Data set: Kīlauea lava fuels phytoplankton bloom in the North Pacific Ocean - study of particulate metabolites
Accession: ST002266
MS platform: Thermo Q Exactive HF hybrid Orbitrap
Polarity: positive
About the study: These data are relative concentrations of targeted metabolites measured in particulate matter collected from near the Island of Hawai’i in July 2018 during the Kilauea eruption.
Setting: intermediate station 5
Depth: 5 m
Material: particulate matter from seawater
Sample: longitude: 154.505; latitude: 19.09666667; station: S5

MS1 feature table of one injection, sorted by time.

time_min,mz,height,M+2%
8.32,180.5743,4.4e4,-
8.32,279.0304,3.3e4,-
8.33,124.0446,5.7e4,-
8.33,257.1586,3.4e4,-
8.33,90.0089,3.3e4,-
8.35,102.0917,7.8e4,-
8.35,183.9879,3.7e4,-
8.35,201.1499,3.3e4,-
8.36,166.9909,5.9e4,-
8.36,222.6244,5.2e4,-
8.36,97.0765,3.2e4,-
8.36,180.5745,4.8e4,-
8.36,184.1328,4.6e4,-
8.37,156.9841,6.6e5,-
8.37,176.5537,3.6e4,-
8.37,197.0202,5.4e4,-
8.38,102.0275,8.5e4,-
8.38,122.5383,4.3e4,-
8.38,151.0052,3.4e4,-
8.38,124.0413,2.4e5,-
8.39,156.9906,2.1e5,-
8.39,286.9419,1.5e5,-
8.39,188.5634,2.6e5,-
8.39,224.0117,1.3e5,-
8.39,183.9884,4.9e4,-
8.39,139.0073,3.5e4,-
8.41,222.6223,6.5e4,-
8.41,122.5371,3.7e4,-
8.43,229.1992,4.5e4,-
8.43,90.5075,4.2e4,-
8.44,111.0206,6.0e5,-
8.44,102.0275,7.9e4,-
8.44,198.0172,3.9e4,-
8.44,99.0141,3.6e4,-
8.45,415.2326,4.7e4,-
8.45,450.2700,4.0e4,-
8.46,228.1959,3.2e5,-
8.46,144.9707,3.7e4,-
8.47,156.9907,2.1e5,-
8.47,268.1543,3.9e4,-
8.47,102.3007,3.7e4,-
8.48,183.9885,5.4e4,-
8.48,180.5437,3.5e4,-
8.48,141.0221,3.4e4,-
8.48,111.0206,5.7e5,-
8.48,188.5634,2.4e5,-
8.50,144.9940,3.9e4,-
8.51,188.5634,2.2e5,-
8.51,156.9906,2.0e5,-
8.51,111.5222,5.6e4,-
8.51,183.9885,4.8e4,-
8.51,200.5862,3.3e4,-
8.52,209.0768,9.5e4,-
8.52,157.9874,3.8e4,-
8.52,198.0172,3.7e4,-
8.53,111.0206,5.4e5,-
8.53,316.2483,6.7e4,-
8.54,102.0917,7.8e4,-
8.54,114.0174,3.3e4,-
8.54,90.0089,3.3e4,-
8.55,188.5634,2.3e5,-
8.55,113.5176,3.6e4,-
8.55,156.9906,1.9e5,-
8.55,269.2111,1.1e5,-
8.55,197.0201,5.7e4,-
8.56,172.1695,4.8e4,-
8.56,276.0148,9.0e4,-
8.56,115.0593,3.5e4,-
8.57,102.0273,6.9e4,-
8.57,183.9884,5.0e4,-
8.57,222.6222,6.1e4,-
8.57,235.1329,4.1e4,-
8.57,92.5228,3.6e4,-
8.58,111.0205,5.3e5,-
8.58,240.1958,4.9e4,-
8.59,156.9906,1.9e5,-
8.59,122.5371,3.4e4,-
8.59,141.9835,4.9e4,-
8.59,258.2064,3.7e4,-
8.60,328.1642,5.1e4,-
8.60,200.9913,4.9e4,-
8.60,113.5176,3.2e4,-
8.60,284.0409,4.2e4,-
8.60,356.2432,3.2e4,-
8.61,222.6241,4.3e4,-
8.61,371.1841,3.8e4,-
8.61,111.0206,5.2e5,-
8.61,311.1853,3.2e5,-
8.61,271.0028,6.5e4,-
8.62,183.0911,4.0e4,-
8.62,99.0141,3.7e4,-
8.63,365.1749,8.6e4,-
8.63,317.1960,6.7e4,-
8.63,245.1748,1.6e5,-
8.64,111.0206,5.1e5,-
8.64,227.1642,3.7e4,-
8.65,203.6044,5.8e4,-
8.65,183.9882,4.6e4,-
8.65,209.1536,4.1e4,-
8.65,167.0693,3.7e4,-
8.66,197.0200,5.2e4,-
8.67,111.0206,5.7e5,-
8.67,156.9907,2.0e5,-
8.67,331.2480,3.5e4,-
8.68,276.9889,4.4e4,-
8.68,102.0917,6.7e4,-
8.68,198.0172,3.8e4,-
8.69,257.1747,7.4e4,-
8.70,122.5382,3.6e4,-
8.71,102.0271,7.3e4,-
8.71,111.5214,4.9e4,-
8.71,144.9689,3.3e4,-
8.72,343.2957,1.1e5,-
8.72,102.0917,6.3e4,-
8.72,277.1800,5.6e4,-
8.72,111.0920,3.8e4,-
8.73,156.9907,2.0e5,-
8.73,108.0812,3.4e4,-
8.74,166.1590,4.4e4,-
8.74,167.0703,5.3e4,-
8.75,212.1645,3.5e4,-
8.75,144.9697,3.3e4,-
8.76,111.0206,5.4e5,-
8.76,387.1803,1.7e5,-
8.76,188.5634,1.7e5,-
8.77,404.2069,1.4e5,-
8.77,432.2384,8.3e4,-
8.78,103.9559,1.9e5,-
8.78,222.6227,6.0e4,-
8.78,183.9885,4.5e4,-
8.78,147.0078,3.3e4,-
8.79,94.5472,2.1e5,-
8.79,122.5564,5.3e4,-
8.79,144.9942,4.4e4,-
8.79,229.1799,5.8e4,-
8.79,101.7689,4.0e4,-
8.79,102.3007,3.7e4,-
8.80,156.9907,2.0e5,-
8.80,115.0590,3.3e4,-
8.80,167.0702,5.5e4,-
8.80,269.2111,3.3e4,-
8.81,102.0917,8.3e4,-
8.81,122.5382,4.6e4,-
8.81,144.9703,4.0e4,-
8.83,167.0702,5.8e4,-
8.83,149.0597,3.7e4,-
8.83,213.1849,5.8e4,-
8.84,124.0413,1.9e5,-
8.84,95.0496,1.8e5,-
8.85,209.0767,7.2e4,-
8.85,111.0235,3.2e4,-
8.85,188.5634,1.8e5,-
8.85,122.5573,3.8e4,-
8.86,156.9907,2.0e5,-
8.86,195.1017,1.6e5,-
8.86,114.0174,3.5e4,-
8.87,167.0701,4.4e4,-
8.89,188.5635,1.6e5,-
8.90,295.1905,5.4e4,-
8.90,277.1800,4.1e4,-
8.91,99.0139,4.3e4,-
8.92,230.2480,8.0e4,-
8.92,222.6228,6.1e4,-
8.93,218.1571,3.3e4,-
8.94,110.5220,7.0e5,-
8.94,183.9880,4.6e4,-
8.95,102.0275,1.0e5,-
8.95,214.0695,3.4e4,-
8.95,173.9590,3.3e4,-
8.95,111.0207,4.8e5,-
8.95,156.9907,2.1e5,-
8.95,141.9836,5.8e4,-
8.96,244.2272,6.2e4,-
8.97,124.0413,1.7e5,-
8.97,102.0917,7.2e4,-
8.97,336.1669,3.6e4,-
8.98,192.0957,7.4e5,4
8.98,193.1021,2.8e5,-
8.98,188.5634,1.8e5,-
8.98,359.2429,1.8e5,-
8.98,164.1008,4.9e4,-
8.98,183.9884,4.4e4,-
8.98,135.0966,7.9e5,-
8.98,156.9906,2.1e5,-
8.98,315.1881,1.9e5,-
8.98,103.0323,1.8e5,-
8.98,134.0903,1.4e5,-
8.98,136.1000,7.5e4,-
8.98,249.1485,5.6e4,-
8.98,231.1380,5.4e4,-
8.98,191.0894,3.5e4,-
8.98,268.1795,3.4e4,-
8.99,313.1787,2.1e5,-
9.00,111.0206,5.0e5,-
9.00,109.0420,8.6e4,-
9.00,307.0965,7.8e4,-
9.00,355.1751,4.9e4,-
9.00,139.0291,3.3e4,-
9.01,99.0141,3.8e4,-
9.02,102.0410,9.3e4,-
